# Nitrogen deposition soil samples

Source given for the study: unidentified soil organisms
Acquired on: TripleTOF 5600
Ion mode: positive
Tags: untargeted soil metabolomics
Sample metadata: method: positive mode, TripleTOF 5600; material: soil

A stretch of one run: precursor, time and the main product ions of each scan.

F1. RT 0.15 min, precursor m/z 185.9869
55.9365 (4%), 56.9443 (55%), 70.9579 (3%), 72.9384 (20%), 84.9611 (100%), 97.9698 (78%), 100.9299 (38%), 100.9702 (6%), 127.0023 (49%), 132.9049 (9%), 141.9576 (9%)

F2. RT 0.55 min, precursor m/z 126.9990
40.9723 (23%), 40.9897 (41%), 68.9823 (100%), 71.9531 (27%), 81.0156 (29%), 82.0239 (44%), 83.0361 (22%), 84.9590 (19%), 85.9628 (22%), 85.9691 (45%)

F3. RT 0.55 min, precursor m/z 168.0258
40.9722 (2%), 55.9752 (7%), 66.0251 (5%), 68.9827 (74%), 71.9502 (3%), 81.0195 (33%), 83.0347 (84%), 84.9608 (22%), 85.9731 (100%), 99.0287 (7%), 103.9845 (8%), 110.0075 (11%), 113.9752 (10%), 127.0002 (38%), 127.0247 (65%), 145.0303 (5%)

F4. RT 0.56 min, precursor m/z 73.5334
40.9904 (13%), 49.9882 (100%), 50.9906 (6%), 60.5106 (3%)

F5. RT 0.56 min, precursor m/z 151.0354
66.0206 (21%), 68.9836 (100%), 82.0151 (4%), 86.9942 (4%), 96.9898 (7%), 110.0085 (35%), 114.9879 (4%)

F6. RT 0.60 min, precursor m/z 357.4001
84.9622 (23%), 140.9187 (46%), 170.9286 (8%), 170.9337 (4%), 170.9423 (2%), 198.9393 (31%), 199.9425 (5%), 214.9160 (100%), 328.8964 (3%), 344.8763 (28%)

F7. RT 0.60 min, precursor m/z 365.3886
84.9598 (14%), 96.9328 (8%), 140.9170 (26%), 170.9267 (13%), 198.9395 (9%), 214.9173 (100%), 215.9258 (5%), 216.9055 (4%), 344.8758 (17%)

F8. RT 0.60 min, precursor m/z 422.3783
84.9603 (4%), 96.9275 (2%), 140.9163 (22%), 154.9452 (3%), 158.9301 (5%), 170.9285 (24%), 198.9395 (11%), 214.9157 (100%), 328.8913 (4%), 344.8771 (18%)

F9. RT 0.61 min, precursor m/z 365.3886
84.9606 (16%), 96.9296 (10%), 140.9162 (31%), 170.9270 (19%), 214.9184 (100%), 215.9198 (2%), 232.9267 (5%), 344.8752 (11%), 344.8901 (4%)

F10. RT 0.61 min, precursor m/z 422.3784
84.9619 (10%), 140.9175 (31%), 170.9309 (21%), 198.9396 (12%), 214.9179 (100%), 328.8875 (3%), 329.9015 (4%), 344.8748 (34%)

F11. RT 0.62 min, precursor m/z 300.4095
69.0683 (4%), 84.9603 (100%), 96.9281 (22%), 140.9185 (50%), 144.9087 (5%), 170.9208 (23%), 198.9384 (34%), 199.9337 (6%), 199.9467 (13%), 214.9184 (84%), 282.9099 (15%)

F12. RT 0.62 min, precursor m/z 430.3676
84.9623 (6%), 140.9164 (26%), 170.9293 (13%), 186.9222 (8%), 214.9175 (100%), 232.9278 (9%), 254.9030 (2%), 344.8752 (42%), 362.8764 (3%), 384.8561 (3%)

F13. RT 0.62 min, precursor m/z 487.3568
84.9613 (10%), 140.9147 (13%), 158.9368 (2%), 170.9256 (19%), 214.9180 (100%), 218.9140 (4%), 255.9530 (4%), 344.8736 (42%), 458.8452 (5%), 458.8645 (7%), 474.8331 (28%), 476.8549 (4%)

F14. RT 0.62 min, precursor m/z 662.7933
84.9607 (3%), 214.9169 (43%), 344.8720 (100%), 412.8600 (6%), 458.8397 (6%), 458.8498 (10%), 460.8693 (3%), 474.8322 (83%), 588.8016 (7%), 604.7734 (28%), 604.8030 (11%)

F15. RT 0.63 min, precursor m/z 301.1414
84.9590 (58%), 96.9288 (9%), 98.9758 (3%), 112.9198 (20%), 127.0033 (15%), 127.0130 (17%), 140.9161 (100%), 154.9501 (10%), 170.9270 (39%), 186.9196 (6%), 198.9401 (12%), 198.9521 (12%), 199.9410 (39%), 210.9097 (8%), 214.9118 (40%), 214.9261 (16%), 218.9152 (24%)

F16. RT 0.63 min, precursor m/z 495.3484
110.9765 (2%), 140.9148 (17%), 166.9619 (84%), 180.9686 (13%), 184.9653 (6%), 192.9751 (23%), 214.9170 (64%), 226.9800 (37%), 238.9749 (24%), 287.0024 (24%), 328.9936 (4%), 329.0139 (13%), 344.8857 (18%), 449.0392 (15%), 449.0554 (100%)

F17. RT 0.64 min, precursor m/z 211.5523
43.0195 (4%), 45.0359 (4%), 55.0173 (4%), 56.9658 (10%), 57.0338 (3%), 61.0278 (2%), 66.9841 (2%), 68.9649 (17%), 69.0334 (8%), 71.9516 (9%), 73.0291 (5%), 81.0338 (3%), 82.9786 (2%), 85.0281 (8%), 94.9797 (4%), 97.0285 (8%), 97.9688 (3%), 98.9739 (100%), 99.0090 (2%), 99.9766 (2%), 110.0126 (3%), 110.9737 (22%), 124.9880 (9%), 126.9692 (3%), 140.9840 (4%), 143.0172 (2%), 152.9843 (3%), 158.9947 (11%), 170.9973 (9%), 182.9922 (5%), 201.0075 (6%)

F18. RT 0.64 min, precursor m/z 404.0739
97.9707 (6%), 98.9757 (33%), 104.9772 (9%), 110.9748 (18%), 111.9821 (6%), 126.9690 (10%), 128.9870 (21%), 134.9851 (36%), 140.9846 (17%), 143.9950 (8%), 149.9899 (98%), 155.9910 (20%), 158.9966 (15%), 164.9965 (14%), 168.0031 (12%), 170.9858 (6%), 170.9989 (19%), 180.0018 (100%), 186.0035 (7%), 189.0083 (15%), 195.0092 (7%), 198.0079 (5%), 201.0078 (34%), 204.0153 (5%), 210.0099 (35%), 214.9182 (17%), 219.0209 (7%), 231.0152 (16%), 240.0248 (38%), 249.0197 (13%), 249.0388 (4%), 255.0246 (11%), 270.0335 (37%), 291.0394 (55%), 300.0383 (12%), 381.0748 (27%)

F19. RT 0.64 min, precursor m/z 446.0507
98.9773 (47%), 110.9755 (40%), 153.9608 (42%), 159.9585 (20%), 168.9611 (19%), 174.9684 (27%), 182.9940 (32%), 183.9689 (48%), 184.9961 (23%), 189.9728 (44%), 192.9696 (27%), 195.9726 (22%), 196.9438 (38%), 198.9731 (66%), 204.9756 (53%), 208.9439 (21%), 213.9762 (32%), 219.9799 (32%), 225.9831 (31%), 228.9870 (76%), 234.9828 (62%), 240.9889 (57%), 243.0162 (19%), 259.0045 (31%), 263.0134 (23%), 265.0005 (18%), 279.9991 (82%), 289.0038 (22%), 295.0123 (41%), 310.0083 (95%), 319.0237 (17%), 331.0105 (26%), 340.0236 (55%), 363.0300 (32%), 400.0417 (100%), 400.0557 (69%)

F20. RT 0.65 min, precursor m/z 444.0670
97.0309 (1%), 98.9752 (36%), 110.9759 (7%), 124.9907 (4%), 140.9844 (6%), 143.0008 (6%), 152.9855 (3%), 158.9964 (49%), 170.9962 (17%), 182.9963 (37%), 201.0073 (22%), 219.0186 (3%), 221.9894 (3%), 231.0211 (3%), 243.0180 (56%), 261.0287 (60%), 264.0027 (5%), 279.0356 (3%), 282.0140 (25%), 303.0536 (2%), 321.0507 (17%), 363.1021 (2%), 381.0706 (29%), 399.0865 (1%), 444.0682 (100%)

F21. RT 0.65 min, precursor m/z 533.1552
69.0347 (2%), 73.0329 (3%), 85.0291 (6%), 97.0305 (3%), 98.9757 (8%), 110.9731 (3%), 124.9947 (4%), 127.0385 (3%), 140.9864 (2%), 143.0187 (4%), 145.0481 (5%), 146.0220 (2%), 152.0179 (3%), 152.9845 (3%), 158.9951 (11%), 161.0294 (4%), 170.9965 (6%), 182.0328 (17%), 182.9948 (10%), 191.0377 (14%), 200.0470 (10%), 201.0075 (6%), 213.0103 (7%), 219.0174 (10%), 231.0158 (5%), 243.0189 (16%), 261.0293 (20%), 262.0420 (3%), 272.0660 (31%), 279.0390 (5%), 281.0714 (42%), 362.0987 (100%), 381.0714 (26%), 441.0864 (4%), 444.0711 (3%), 533.1508 (2%)

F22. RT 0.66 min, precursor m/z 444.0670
98.9753 (41%), 110.9749 (7%), 122.9703 (1%), 124.9907 (6%), 140.9850 (7%), 143.0000 (7%), 152.9846 (3%), 156.9861 (2%), 158.9953 (47%), 161.9729 (1%), 170.9952 (19%), 182.9965 (42%), 185.0115 (1%), 194.9957 (2%), 201.0065 (28%), 219.0189 (4%), 221.9924 (2%), 231.0169 (4%), 243.0171 (52%), 261.0272 (60%), 262.0405 (1%), 264.0045 (4%), 273.0271 (3%), 279.0358 (2%), 282.0123 (25%), 321.0479 (18%), 381.0706 (26%), 399.0924 (2%), 444.0648 (100%)

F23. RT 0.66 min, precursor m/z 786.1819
243.0179 (3%), 261.0278 (9%), 282.0130 (3%), 321.0503 (4%), 365.1026 (3%), 381.0678 (12%), 441.0895 (4%), 444.0634 (100%), 445.0681 (2%), 723.1758 (13%), 723.2208 (3%), 786.1758 (30%)

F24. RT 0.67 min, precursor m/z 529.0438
98.9728 (3%), 183.9531 (14%), 203.0546 (8%), 243.0172 (5%), 243.9695 (7%), 252.9846 (2%), 255.9632 (4%), 261.0260 (6%), 285.9863 (8%), 303.9902 (3%), 321.0533 (3%), 346.0084 (19%), 365.1059 (100%), 444.0671 (11%), 466.0459 (60%), 529.0469 (4%)

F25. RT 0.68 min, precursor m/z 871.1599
243.9758 (8%), 346.0081 (16%), 365.1073 (89%), 444.0880 (3%), 466.0029 (11%), 466.0468 (100%), 466.0848 (6%), 523.0828 (3%), 526.0735 (9%), 529.0453 (88%), 529.1414 (6%), 745.1443 (5%), 745.1771 (7%), 745.2079 (3%), 808.1301 (18%), 808.1559 (40%), 808.1879 (21%), 871.1548 (61%)

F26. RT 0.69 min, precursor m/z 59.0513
41.0419 (4%), 42.0110 (5%), 42.0158 (9%), 42.8903 (8%), 43.0205 (100%), 43.0469 (2%), 44.0273 (5%), 44.0333 (4%), 53.0031 (4%), 59.0482 (3%)

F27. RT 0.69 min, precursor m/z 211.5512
45.0353 (6%), 57.0328 (6%), 57.0414 (2%), 68.9631 (5%), 68.9705 (5%), 71.0110 (5%), 71.9517 (10%), 73.0277 (4%), 73.0367 (3%), 85.0306 (25%), 87.0460 (3%), 97.0282 (18%), 98.9745 (100%), 99.0435 (10%), 101.0027 (5%), 101.9507 (6%), 109.0294 (3%), 110.9750 (22%), 124.9866 (4%), 124.9919 (5%), 140.9851 (9%), 143.0171 (8%), 152.9790 (11%), 158.9990 (24%), 165.1377 (2%), 171.0007 (17%), 182.9916 (9%), 201.0029 (16%)

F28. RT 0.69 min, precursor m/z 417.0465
84.9588 (5%), 98.9747 (75%), 110.9754 (23%), 112.9907 (4%), 124.9879 (12%), 140.9884 (4%), 143.0022 (16%), 158.9956 (37%), 170.9977 (20%), 182.9953 (55%), 201.0043 (13%), 231.0262 (22%), 243.0175 (71%), 261.0266 (100%), 321.0555 (21%), 381.0739 (86%), 417.0483 (32%)

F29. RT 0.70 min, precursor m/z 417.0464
69.0313 (10%), 98.9765 (43%), 110.9741 (27%), 124.9918 (7%), 140.9838 (16%), 142.9980 (4%), 158.9970 (35%), 170.9983 (43%), 182.9947 (87%), 201.0085 (37%), 219.0171 (12%), 243.0181 (100%), 261.0277 (92%), 279.0390 (19%), 321.0503 (10%), 381.0775 (54%), 417.0445 (67%)

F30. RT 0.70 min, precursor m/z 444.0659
98.9756 (36%), 110.9749 (5%), 112.9915 (2%), 124.9925 (5%), 140.9852 (6%), 143.0016 (7%), 152.9847 (4%), 158.9966 (41%), 161.9700 (1%), 170.9962 (15%), 173.0079 (2%), 182.9956 (38%), 201.0067 (22%), 219.0189 (2%), 221.9975 (3%), 231.0137 (4%), 243.0174 (49%), 244.0150 (1%), 261.0283 (53%), 263.9982 (5%), 273.0365 (2%), 279.0392 (2%), 282.0160 (20%), 303.0494 (1%), 321.0506 (15%), 381.0722 (20%), 399.0781 (2%), 444.0658 (100%)
